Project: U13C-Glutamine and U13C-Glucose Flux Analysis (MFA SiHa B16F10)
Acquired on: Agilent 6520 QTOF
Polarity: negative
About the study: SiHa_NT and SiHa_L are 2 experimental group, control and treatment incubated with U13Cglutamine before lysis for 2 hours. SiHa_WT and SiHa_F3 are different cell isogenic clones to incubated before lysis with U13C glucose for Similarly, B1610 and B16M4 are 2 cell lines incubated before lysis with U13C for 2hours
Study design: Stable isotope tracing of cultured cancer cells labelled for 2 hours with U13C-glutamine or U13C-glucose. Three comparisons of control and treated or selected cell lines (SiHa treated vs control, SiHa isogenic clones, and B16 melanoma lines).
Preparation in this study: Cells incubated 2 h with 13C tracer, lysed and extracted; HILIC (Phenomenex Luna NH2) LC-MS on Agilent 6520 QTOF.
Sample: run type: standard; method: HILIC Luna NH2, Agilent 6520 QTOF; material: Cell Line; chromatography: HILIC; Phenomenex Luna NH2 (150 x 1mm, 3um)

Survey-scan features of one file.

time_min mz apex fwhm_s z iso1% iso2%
16.48 519.050 1.8e4 17 1 17 7
16.48 549.061 1.6e4 15 1 17 7
16.48 252.915 6.9e3 17 - - -
16.48 261.026 2.8e3 23 - - -
16.50 541.033 4.1e3 19 - - -
16.51 579.071 5.2e3 15 1 23 11
16.53 259.022 1.2e5 23 1 7 -
16.53 199.000 6.0e3 23 - - -
16.53 160.962 2.4e3 24 - - -
16.53 287.953 2.2e3 18 - - -
16.55 288.949 9.3e3 17 1 14 15
16.55 366.927 4.7e3 13 - - -
16.55 571.042 3.7e3 16 - - -
16.56 348.911 2.1e3 7 - - -
16.58 367.009 6.5e3 19 - - -
16.61 384.966 8.0e3 22 1 19 -
16.61 300.977 2.7e3 18 - - -
16.63 336.998 9.0e3 17 - - -
16.63 414.976 8.6e3 17 - - -
16.65 462.943 2.8e3 20 - - -
16.68 346.055 2.5e4 19 - - -
16.68 265.147 5.5e3 47 - - -
16.70 424.032 3.3e3 17 1 25 -
16.71 492.954 3.4e3 16 1 21 -
16.71 502.009 3.0e3 18 - - -
16.71 368.035 2.1e3 23 - - -
16.73 121.029 2.7e3 20 - - -
16.73 165.019 2.5e3 18 - - -
16.76 347.057 3.6e3 19 - - -
16.76 112.937 2.2e3 16 - - -
16.85 240.871 2.2e3 13 - - -
16.95 292.891 5.8e3 35 - - -
16.95 174.954 3.2e3 23 - - -
16.95 310.901 2.9e3 30 - - -
16.95 156.946 2.4e3 42 - - -
16.96 232.924 1.0e4 31 - - -
16.96 286.911 2.9e3 26 1 19 -
16.96 208.934 2.8e3 27 - - -
16.98 263.004 8.9e3 38 1 18 14
17.00 436.969 2.9e3 36 - - -
17.01 474.842 4.4e3 29 1 47 -
17.05 396.864 6.4e3 31 1 30 -
17.05 534.808 2.2e3 23 1 44 -
17.06 335.901 2.1e3 37 - - -
17.08 558.063 3.2e3 51 1 25 -
17.10 398.861 2.3e3 28 1 21 -
17.13 294.882 3.9e3 12 1 18 21
17.13 390.867 2.7e3 10 1 28 22
17.13 338.893 2.2e3 24 - - -
17.15 234.914 1.1e4 11 - - -
17.15 312.891 8.0e3 12 1 17 16
17.15 252.923 5.3e3 13 - - -
17.15 372.858 2.2e3 13 1 23 28
17.16 174.948 1.2e4 22 - - -
17.16 330.901 2.8e3 12 1 18 23
17.21 352.858 3.3e3 62 1 19 27
17.25 428.837 2.6e3 47 1 36 -
17.28 350.860 1.2e4 43 - - -
17.33 272.883 6.4e4 41 - - -
17.33 196.904 1.6e4 41 - - -
17.33 270.888 3.9e3 40 1 14 -
17.35 177.895 5.2e3 38 - - -
17.36 194.905 1.8e5 40 - - -
17.36 274.881 9.1e3 43 - - -
17.38 351.860 3.4e3 43 - - -
17.40 376.855 2.5e3 17 - - -
17.40 482.008 2.1e3 20 - - -
17.41 273.883 1.5e4 41 - - -
17.41 216.853 7.3e3 14 - - -
17.41 294.831 7.1e3 12 - - -
17.41 117.929 4.1e3 22 - - -
17.43 116.929 3.3e4 26 - - -
17.43 159.892 5.2e3 41 - - -
17.43 310.990 2.8e3 34 1 34 -
17.45 195.905 3.1e4 40 - - -
17.46 461.977 8.0e3 17 1 28 8
17.46 406.014 2.4e3 20 - - -
17.48 178.892 3.5e3 35 - - -
17.50 384.032 2.2e4 21 1 14 3
17.50 192.911 9.6e3 39 - - -
17.50 747.089 4.4e3 15 1 26 10
17.51 362.050 2.3e5 21 1 13 3
17.51 176.895 2.8e4 40 - - -
17.51 725.107 9.3e3 14 1 29 10
17.58 440.027 9.1e3 25 - - -
17.66 518.004 2.6e3 22 1 27 -
17.68 449.289 2.3e3 126 - - -
17.73 133.014 3.3e3 19 - - -
17.80 232.925 7.4e3 24 - - -
17.80 474.842 4.3e3 15 1 38 25
17.81 263.004 4.5e3 17 - - -
17.83 292.891 4.4e3 23 1 21 37
17.85 336.898 8.4e3 24 - - -
17.85 396.865 6.0e3 16 1 34 27
17.85 335.902 2.5e3 20 - - -
17.86 234.919 2.2e3 27 - - -
17.90 456.967 2.9e3 12 1 22 10
17.90 447.275 2.3e3 97 - - -
17.91 360.980 3.3e3 13 - - -
17.93 378.990 2.8e3 20 1 20 -
17.93 450.946 2.3e3 33 1 31 43
17.95 316.973 5.4e3 15 1 12 -
17.95 318.979 2.1e3 20 - - -
17.96 374.970 3.5e3 31 - - -
17.98 275.017 1.4e5 20 1 7 3
17.98 573.023 2.6e3 13 - - -
18.00 296.998 1.9e4 19 1 7 4
18.00 177.039 2.5e3 27 - - -
18.01 551.041 8.2e3 14 1 20 7
18.01 373.972 4.1e3 35 - - -
18.05 85.030 3.8e3 28 - - -
18.08 213.001 4.5e3 21 - - -
18.11 390.035 8.2e3 18 - - -
18.11 1018.092 6.3e3 15 1 38 15
18.13 173.008 4.7e4 29 1 7 -
18.13 391.032 3.1e4 17 1 16 5
18.15 191.019 3.9e5 29 1 7 2
18.15 303.011 2.3e3 20 - - -
18.16 147.029 7.0e3 28 - - -
18.18 764.049 2.5e4 22 1 28 9
18.18 117.019 1.4e4 29 1 7 -
18.18 129.019 1.3e4 31 1 7 -
18.18 111.009 1.2e4 30 - - -
18.18 154.997 1.0e4 30 1 11 -
18.18 642.001 3.3e3 20 1 26 -
18.18 663.982 2.8e3 19 1 22 -
18.20 620.019 6.4e4 21 1 18 5
18.20 294.993 3.6e4 32 - - -
18.20 309.506 2.2e4 22 - - -
18.20 753.059 2.8e3 15 2 57 -
18.21 742.068 2.1e5 21 1 26 7
18.21 214.996 3.1e3 19 - - -
18.23 293.996 8.7e3 32 - - -
18.23 134.047 2.7e3 22 - - -
18.25 295.995 5.3e3 32 - - -
18.25 310.007 4.9e3 23 2 30 -
18.25 484.963 2.1e3 25 - - -
18.30 372.971 1.9e4 37 - - -
18.33 461.009 2.7e3 26 - - -
18.36 928.060 1.2e4 16 1 32 10
18.40 950.043 3.5e3 16 1 31 -
18.43 377.011 7.3e3 14 - - -
18.43 384.998 6.2e3 13 - - -
18.50 206.967 1.6e4 25 1 5 -
18.50 392.959 1.3e4 17 1 11 -
18.50 378.964 5.2e3 15 1 11 -
18.50 456.941 2.9e3 15 - - -
18.51 184.985 1.9e5 20 1 4 2
18.51 370.978 1.4e5 15 1 8 -
18.51 454.890 2.5e3 18 - - -
18.53 284.911 2.0e4 17 1 15 -
18.53 362.891 5.2e3 16 - - -
18.53 578.951 2.8e3 15 1 15 -
18.53 414.944 2.5e3 11 - - -
18.55 394.924 5.6e4 14 1 14 7
18.55 472.901 9.4e3 14 1 20 12
18.55 96.970 4.6e3 21 - - -
18.55 196.901 3.2e3 22 - - -
18.56 226.941 4.9e4 23 - - -
18.56 287.962 4.7e3 24 - - -
18.56 178.884 3.2e3 16 - - -
18.61 288.959 1.9e4 23 1 14 -
18.61 364.911 5.5e3 11 - - -
18.63 1040.038 1.6e4 4 1 26 -
18.63 965.999 7.3e3 4 - - -
18.63 227.943 4.5e3 21 - - -
18.63 228.944 3.9e3 22 - - -
18.63 982.999 3.4e3 15 - - -
18.65 366.936 2.3e4 22 1 19 11
18.65 340.952 1.4e4 11 - - -
18.65 444.913 1.1e4 20 - - -
18.65 365.939 5.9e3 21 - - -
18.65 522.890 3.2e3 18 1 48 33
18.66 262.965 1.1e4 22 - - -
18.66 304.920 6.0e3 22 - - -
18.66 348.925 2.6e3 46 1 21 -
18.70 176.897 5.0e3 24 - - -
18.70 418.917 4.8e3 19 1 23 -
18.70 443.915 2.7e3 20 - - -
18.70 445.915 2.6e3 23 - - -
18.71 232.934 8.1e3 5 - - -
18.73 310.925 4.8e3 4 - - -
18.73 352.967 4.2e3 15 - - -
18.83 248.972 3.1e3 104 - - -
18.90 324.928 3.0e3 30 - - -
18.93 436.881 2.3e3 14 - - -
18.96 166.975 5.3e4 20 - - -
18.96 244.952 3.8e4 27 1 11 10
18.96 334.957 2.1e4 14 1 12 -
18.96 156.937 1.4e4 29 - - -
18.96 394.924 6.1e3 13 - - -
18.96 376.913 5.2e3 13 1 18 -
18.96 266.900 3.8e3 17 - - -
18.96 346.055 3.5e3 24 1 18 -
18.98 426.022 2.6e5 21 1 13 3
18.98 448.002 2.2e4 22 1 16 -
18.98 148.964 1.6e4 25 1 5 -
18.98 426.903 2.8e3 28 1 26 -
18.98 158.928 2.5e3 22 - - -
19.00 78.960 1.8e4 20 - - -
19.00 853.050 3.3e3 16 1 31 -
19.00 436.879 2.6e3 10 - - -
19.01 594.002 2.7e3 14 - - -
19.01 167.978 2.2e3 20 - - -
19.03 503.998 1.3e4 26 1 22 -
19.06 138.929 2.2e3 26 - - -
19.08 322.929 2.8e4 30 1 14 -
19.11 234.915 6.5e3 47 - - -
19.13 400.906 8.8e3 33 1 22 20
19.16 382.898 2.2e3 39 - - -
19.20 478.883 3.0e3 38 - - -
19.26 196.906 3.2e3 29 - - -
19.26 294.991 2.1e3 16 1 24 -
19.28 195.906 5.0e3 179 - - -
19.28 176.896 4.5e3 68 - - -
19.28 352.858 3.9e3 31 - - -
19.30 194.907 2.8e4 204 - - -
19.30 850.124 2.8e3 9 - - -
19.31 273.883 2.8e3 172 - - -
19.31 449.289 2.6e3 251 - - -
19.31 440.873 2.4e3 22 1 32 -
19.33 414.873 4.3e3 18 - - -
19.36 272.883 1.1e4 252 - - -
19.38 850.103 4.7e3 5 - - -
19.38 424.559 3.7e3 16 - - -
19.43 529.526 4.4e3 26 1 35 -
19.45 501.529 2.5e3 26 - - -
19.48 403.555 2.6e5 24 2 30 -
19.48 433.539 1.9e4 26 - - -
19.48 414.546 1.8e4 25 2 33 -
19.48 453.534 4.3e3 25 2 36 -
19.48 673.063 3.9e3 21 - - -
19.48 846.072 2.5e3 22 - - -
19.48 424.552 2.2e3 11 - - -
19.50 830.098 2.2e4 24 1 32 -
19.50 472.527 9.7e3 24 1 30 -
19.50 502.513 4.1e3 25 - - -
19.50 550.505 2.5e3 27 - - -
19.50 461.054 2.5e3 24 - - -
19.50 928.047 2.1e3 10 - - -
19.51 808.118 2.6e5 21 1 28 11
19.51 366.936 3.7e3 18 1 24 19
19.51 407.548 3.4e3 24 - - -
19.51 521.018 2.5e3 22 - - -
19.51 272.951 2.5e3 19 - - -
19.51 367.016 2.3e3 29 - - -
19.53 832.072 9.9e3 23 - - -
19.53 490.537 5.1e3 27 2 41 -
19.53 336.028 3.4e3 22 - - -
19.53 910.044 2.2e3 18 1 51 -
19.55 134.047 9.1e3 34 1 11 -
19.55 850.080 6.9e3 19 1 40 44
19.55 728.150 4.4e3 25 1 31 -
19.55 399.097 3.2e3 28 - - -
19.56 473.028 4.7e3 24 2 63 -
19.56 520.522 4.4e3 26 - - -
19.56 928.052 2.4e3 22 - - -
19.58 511.516 1.0e4 25 2 43 -
19.58 360.970 8.5e3 22 - - -
19.58 434.040 7.4e3 24 2 56 -
19.58 408.019 3.1e3 23 - - -
19.60 338.988 9.2e4 21 1 7 4
19.60 833.072 3.5e3 21 - - -
19.60 481.532 2.2e3 26 2 56 -
19.61 652.045 3.5e3 22 - - -
19.61 340.939 2.8e3 41 - - -
19.63 398.954 1.1e4 22 - - -
19.65 665.040 7.3e3 22 1 29 -
19.65 366.935 3.8e3 25 - - -
19.66 458.920 5.8e3 23 - - -
19.66 758.062 2.5e3 22 1 29 -
19.68 332.017 5.7e3 21 2 28 -
19.68 398.540 4.4e3 24 - - -
19.70 760.077 3.4e3 24 - - -
19.71 776.106 2.7e4 22 1 28 13
19.73 387.550 3.8e4 22 2 29 -
19.73 388.546 7.2e3 23 2 25 -
19.73 798.087 5.4e3 24 1 32 -
19.73 176.897 4.2e3 8 - - -
19.73 433.294 3.2e3 251 1 31 -
19.75 380.543 5.0e3 21 - - -
19.75 378.528 2.8e3 20 - - -
19.76 442.016 4.7e4 20 1 14 -
19.76 519.992 5.0e3 19 - - -
19.76 463.998 4.2e3 19 - - -
19.76 294.992 2.3e3 68 - - -
19.76 393.540 2.2e3 36 - - -
19.76 444.926 2.1e3 15 - - -
19.81 379.534 2.3e3 22 - - -
19.86 766.095 1.2e4 29 1 31 13
19.86 746.088 3.2e3 27 1 24 -
19.86 490.524 2.2e3 6 - - -
19.88 382.547 1.4e4 31 2 30 -
19.90 1040.036 9.6e3 4 1 28 -
19.90 966.000 5.1e3 4 - - -
19.90 436.969 2.7e3 465 - - -
19.93 372.541 4.4e3 20 - - -
19.95 350.862 3.0e3 231 - - -
19.96 371.538 4.1e4 21 2 30 -
19.96 744.083 3.5e4 26 1 29 -
19.96 401.521 2.3e3 20 - - -
20.03 304.012 2.4e3 21 - - -
20.11 263.005 9.4e3 470 - - -
20.11 318.887 2.4e3 23 - - -
20.23 196.905 3.1e3 77 - - -
20.25 318.889 2.2e3 24 - - -
20.28 427.024 3.7e3 25 - - -
20.28 293.891 3.5e3 39 - - -
20.31 346.055 4.1e3 25 - - -
20.33 426.021 2.2e4 28 - - -
20.35 565.951 2.6e3 23 - - -
20.36 547.944 3.7e3 21 - - -
20.36 516.972 3.3e3 18 - - -
20.36 549.946 2.8e3 26 1 31 -
20.36 354.856 2.3e3 108 - - -
20.38 505.987 9.0e4 24 1 14 4
20.38 527.964 2.0e4 23 1 24 -
20.38 184.985 1.2e4 21 - - -
20.38 263.475 4.5e3 23 - - -
20.38 587.972 3.2e3 24 1 38 -
20.40 427.541 2.9e3 25 - - -
20.43 1040.038 9.8e3 4 1 29 -
20.43 448.002 4.5e3 27 - - -
20.43 417.531 4.1e3 23 2 37 -
20.43 176.894 3.5e3 19 - - -
20.43 966.998 2.3e3 4 - - -
20.45 638.029 3.4e3 97 1 27 -
20.48 318.885 2.2e3 8 - - -
20.50 406.542 1.2e4 21 2 28 -
20.50 318.512 3.1e3 110 - - -
20.56 176.898 4.0e3 37 - - -
20.78 477.839 2.1e3 66 - - -
21.05 413.857 2.4e3 12 - - -
21.11 543.957 1.6e4 24 1 25 15
21.11 271.473 4.3e3 24 2 33 -
21.13 442.016 2.0e4 26 1 15 5
21.13 565.940 2.6e3 26 1 27 -
21.13 362.050 2.5e3 33 1 25 -
21.15 521.982 7.1e4 23 1 14 4
21.15 463.991 8.7e3 26 - - -
21.15 532.969 2.5e3 17 2 49 -
21.18 176.925 2.2e3 14 - - -
21.23 581.947 3.7e3 22 - - -
21.26 312.897 2.8e3 105 1 18 -
21.28 176.895 3.6e3 119 - - -
21.45 413.862 2.5e3 6 - - -
21.76 413.859 3.0e3 14 - - -
22.00 257.924 2.8e3 94 - - -
22.23 116.962 3.9e3 402 - - -
22.28 596.812 2.4e3 7 - - -
22.28 176.925 2.3e3 48 - - -
22.38 577.819 5.4e3 358 - - -
22.43 413.857 2.9e3 9 - - -
22.46 594.776 3.2e3 120 - - -
22.53 119.036 3.1e4 7 1 6 -
22.53 805.985 2.5e4 13 1 16 -
22.53 1040.041 2.4e4 4 1 27 5
22.53 966.005 1.0e4 4 1 40 -
22.53 983.003 4.8e3 12 1 13 -
22.63 413.864 3.0e3 9 - - -
22.63 191.019 2.1e3 71 - - -
22.71 413.824 2.6e3 12 - - -
22.90 354.955 2.3e3 53 - - -
23.01 413.864 3.4e3 10 - - -
23.05 214.914 2.2e3 162 - - -
23.16 501.839 3.0e3 355 - - -
23.28 311.902 2.2e3 77 - - -
23.30 195.907 2.6e3 15 - - -
23.40 681.792 2.2e3 301 - - -
23.48 520.847 3.7e3 356 - - -
23.48 682.790 3.1e3 347 - - -
23.48 760.767 2.8e3 347 - - -
23.53 622.822 2.6e3 325 - - -
23.63 500.839 7.2e3 360 - - -
23.66 700.798 2.4e3 142 - - -
23.70 442.870 2.8e3 323 - - -
23.73 578.816 1.1e4 384 - - -
23.75 441.872 3.4e3 355 - - -
23.76 195.907 2.4e3 30 - - -
23.76 637.786 2.2e3 262 - - -
23.86 439.876 4.6e3 354 - - -
23.93 519.849 5.4e3 357 - - -
23.93 499.842 3.5e3 354 - - -
23.95 440.872 9.5e3 361 - - -
23.95 413.862 4.0e3 62 - - -
24.01 639.783 2.3e3 351 - - -
24.20 579.816 5.3e3 358 - - -
24.23 413.855 3.1e3 9 - - -
24.30 380.906 3.6e3 321 - - -
24.31 518.849 1.2e4 394 - - -
24.31 638.783 4.4e3 360 - - -
24.35 517.851 5.9e3 356 - - -
24.35 560.806 2.5e3 362 - - -
24.43 656.792 4.7e3 362 1 56 -
24.51 194.906 1.0e4 6 - - -
24.68 596.817 2.9e3 340 - - -
24.68 259.921 2.8e3 181 - - -
24.68 324.946 2.1e3 154 - - -
24.73 339.896 2.2e3 199 - - -
24.80 257.925 3.7e3 296 - - -
